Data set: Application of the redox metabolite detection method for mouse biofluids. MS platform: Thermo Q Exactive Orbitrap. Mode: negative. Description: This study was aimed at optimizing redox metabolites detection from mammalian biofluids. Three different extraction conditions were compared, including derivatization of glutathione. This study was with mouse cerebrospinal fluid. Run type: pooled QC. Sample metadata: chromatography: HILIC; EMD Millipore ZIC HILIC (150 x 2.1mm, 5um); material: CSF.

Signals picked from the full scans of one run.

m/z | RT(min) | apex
385.063 | 8.94 | 6.2e5
175.032 | 8.97 | 2.6e6
394.965 | 8.99 | 2.8e7
306.985 | 8.99 | 1.9e6
257.981 | 8.99 | 1.0e6
570.998 | 8.99 | 8.2e5
426.938 | 8.99 | 7.6e5
175.011 | 9.02 | 1.0e6
175.016 | 9.04 | 6.4e6
115.004 | 9.07 | 3.9e7
129.019 | 9.07 | 2.7e6
394.965 | 9.09 | 3.0e7
351.057 | 9.09 | 2.6e7
359.043 | 9.09 | 1.7e7
186.004 | 9.09 | 7.4e6
373.039 | 9.09 | 6.6e6
87.009 | 9.09 | 5.8e6
174.017 | 9.09 | 5.0e6
358.047 | 9.09 | 4.2e6
306.985 | 9.09 | 2.7e6
362.037 | 9.09 | 2.4e6
570.998 | 9.09 | 1.1e6
101.024 | 9.09 | 1.0e6
209.030 | 9.09 | 9.8e5
257.981 | 9.09 | 9.8e5
99.009 | 9.09 | 8.3e5
426.937 | 9.09 | 7.3e5
253.002 | 9.09 | 7.2e5
375.003 | 9.09 | 7.0e5
571.054 | 9.09 | 6.8e5
393.013 | 9.09 | 4.5e5
175.025 | 9.12 | 1.2e9
113.024 | 9.12 | 2.3e6
71.014 | 9.12 | 1.3e6
85.029 | 9.12 | 6.7e5
197.007 | 9.12 | 5.3e5
112.988 | 9.12 | 5.0e5
115.004 | 9.14 | 3.8e7
114.020 | 9.14 | 2.0e6
127.004 | 9.14 | 1.7e6
374.042 | 9.14 | 1.2e6
111.009 | 9.14 | 9.5e5
565.037 | 9.14 | 5.1e5
124.007 | 9.19 | 6.5e5
175.034 | 9.22 | 6.2e6
145.062 | 9.22 | 3.4e6
257.981 | 9.22 | 1.3e6
175.039 | 9.22 | 1.0e6
361.047 | 9.22 | 5.0e5
175.036 | 9.24 | 2.5e6
135.030 | 9.24 | 9.2e5
91.022 | 9.29 | 1.0e6
127.051 | 9.29 | 5.1e5
375.037 | 9.31 | 8.0e5
128.035 | 9.31 | 4.3e5
394.965 | 9.36 | 2.7e7
306.985 | 9.36 | 1.9e6
257.981 | 9.36 | 1.2e6
143.108 | 9.36 | 7.3e5
570.998 | 9.36 | 6.0e5
367.052 | 9.43 | 2.6e6
277.943 | 9.44 | 5.3e5
111.009 | 9.46 | 5.6e5
111.009 | 9.56 | 5.3e5
87.009 | 9.61 | 6.4e5
394.965 | 9.64 | 3.5e7
306.985 | 9.64 | 2.8e6
115.004 | 9.64 | 2.6e6
153.997 | 9.64 | 2.4e6
257.981 | 9.64 | 1.9e6
135.030 | 9.64 | 1.2e6
359.043 | 9.64 | 1.1e6
135.971 | 9.64 | 1.1e6
570.998 | 9.64 | 8.6e5
426.937 | 9.64 | 8.2e5
175.033 | 9.64 | 5.2e5
169.992 | 9.64 | 4.6e5
790.942 | 9.64 | 4.3e5
129.019 | 9.66 | 1.6e6
394.965 | 9.81 | 1.8e7
306.985 | 9.81 | 1.4e6
257.981 | 9.81 | 7.0e5
426.937 | 9.81 | 4.5e5
394.965 | 9.94 | 4.8e6
101.024 | 9.94 | 8.5e5
94.981 | 9.97 | 2.9e6
578.960 | 9.97 | 6.9e5
426.955 | 9.97 | 6.0e5
135.030 | 10.03 | 6.4e5
87.009 | 10.06 | 4.1e6
111.009 | 10.06 | 2.0e6
394.965 | 10.10 | 4.6e6
145.014 | 10.10 | 1.0e6
89.024 | 10.10 | 6.3e5
390.037 | 10.10 | 6.2e5
117.019 | 10.10 | 6.0e5
405.029 | 10.10 | 4.5e5
165.041 | 10.14 | 1.7e6
191.020 | 10.17 | 1.7e7
147.030 | 10.17 | 1.5e7
129.019 | 10.17 | 1.1e7
87.009 | 10.17 | 4.2e6
111.009 | 10.17 | 2.1e6
99.009 | 10.17 | 1.4e6
409.043 | 10.19 | 2.9e6
391.033 | 10.19 | 2.1e6
401.058 | 10.19 | 1.7e6
383.047 | 10.19 | 1.5e6
427.054 | 10.19 | 1.0e6
209.030 | 10.21 | 4.0e6
101.024 | 10.21 | 1.2e6
85.029 | 10.21 | 9.1e5
419.068 | 10.21 | 8.9e5
408.047 | 10.21 | 7.7e5
423.040 | 10.21 | 5.6e5
83.014 | 10.21 | 4.3e5
130.023 | 10.25 | 5.4e5
91.022 | 10.28 | 8.2e5
163.025 | 10.28 | 7.3e5
89.024 | 10.28 | 6.0e5
385.063 | 10.28 | 5.8e5
207.015 | 10.28 | 5.7e5
75.009 | 10.28 | 4.6e5
175.025 | 10.39 | 1.7e7
394.965 | 10.39 | 1.5e7
306.985 | 10.39 | 1.1e6
257.981 | 10.39 | 5.3e5
375.038 | 10.39 | 5.0e5
367.052 | 10.43 | 1.6e6
105.019 | 10.46 | 9.9e5
145.014 | 10.50 | 4.8e5
394.965 | 10.54 | 1.6e7
306.985 | 10.54 | 1.6e6
257.981 | 10.54 | 8.2e5
394.965 | 10.65 | 1.6e7
306.985 | 10.65 | 1.3e6
133.014 | 10.65 | 6.9e5
257.982 | 10.65 | 6.1e5
173.009 | 10.68 | 6.3e5
257.981 | 10.72 | 2.5e6
91.022 | 10.72 | 8.0e5
96.970 | 10.76 | 4.4e5
394.965 | 10.79 | 1.5e7
306.985 | 10.79 | 1.2e6
89.024 | 10.79 | 5.7e5
393.012 | 10.79 | 4.7e5
228.997 | 10.83 | 6.6e5
135.030 | 10.87 | 3.6e7
207.015 | 10.87 | 8.4e6
179.056 | 10.87 | 7.7e5
459.001 | 10.87 | 6.5e5
437.019 | 10.89 | 1.2e6
423.023 | 10.90 | 1.4e7
422.027 | 10.90 | 3.4e6
91.022 | 10.94 | 9.4e5
394.965 | 11.01 | 3.5e7
306.985 | 11.01 | 2.8e6
257.981 | 11.01 | 1.6e6
790.942 | 11.01 | 1.1e6
391.033 | 11.01 | 5.8e5
426.937 | 11.01 | 5.8e5
169.992 | 11.01 | 5.8e5
394.965 | 11.14 | 1.4e7
306.985 | 11.16 | 1.1e6
129.019 | 11.16 | 6.4e5
257.981 | 11.16 | 4.8e5
89.024 | 11.23 | 5.0e5
129.019 | 11.27 | 6.2e5
118.999 | 11.30 | 5.4e5
395.968 | 11.36 | 2.0e6
394.965 | 11.47 | 1.4e7
306.985 | 11.47 | 1.1e6
89.024 | 11.52 | 4.3e5
88.988 | 11.56 | 1.5e6
88.988 | 11.63 | 3.4e6
394.965 | 11.67 | 2.3e7
306.985 | 11.67 | 1.9e6
790.942 | 11.67 | 1.3e6
257.981 | 11.67 | 7.3e5
288.950 | 11.67 | 6.1e5
257.981 | 11.81 | 4.9e5
138.971 | 11.85 | 9.8e5
91.022 | 11.85 | 8.7e5
96.960 | 11.89 | 1.1e6
154.015 | 11.89 | 5.4e5
129.019 | 11.89 | 5.4e5
118.942 | 11.89 | 4.5e5
191.020 | 11.92 | 1.0e6
135.971 | 12.11 | 5.4e5
394.965 | 12.14 | 2.5e7
197.987 | 12.14 | 1.8e7
153.997 | 12.14 | 3.9e6
306.985 | 12.14 | 2.2e6
257.981 | 12.14 | 1.2e6
790.942 | 12.14 | 8.4e5
135.030 | 12.14 | 5.8e5
152.989 | 12.14 | 5.1e5
129.019 | 12.33 | 6.2e5
790.942 | 12.40 | 4.6e5
129.019 | 12.44 | 5.6e5
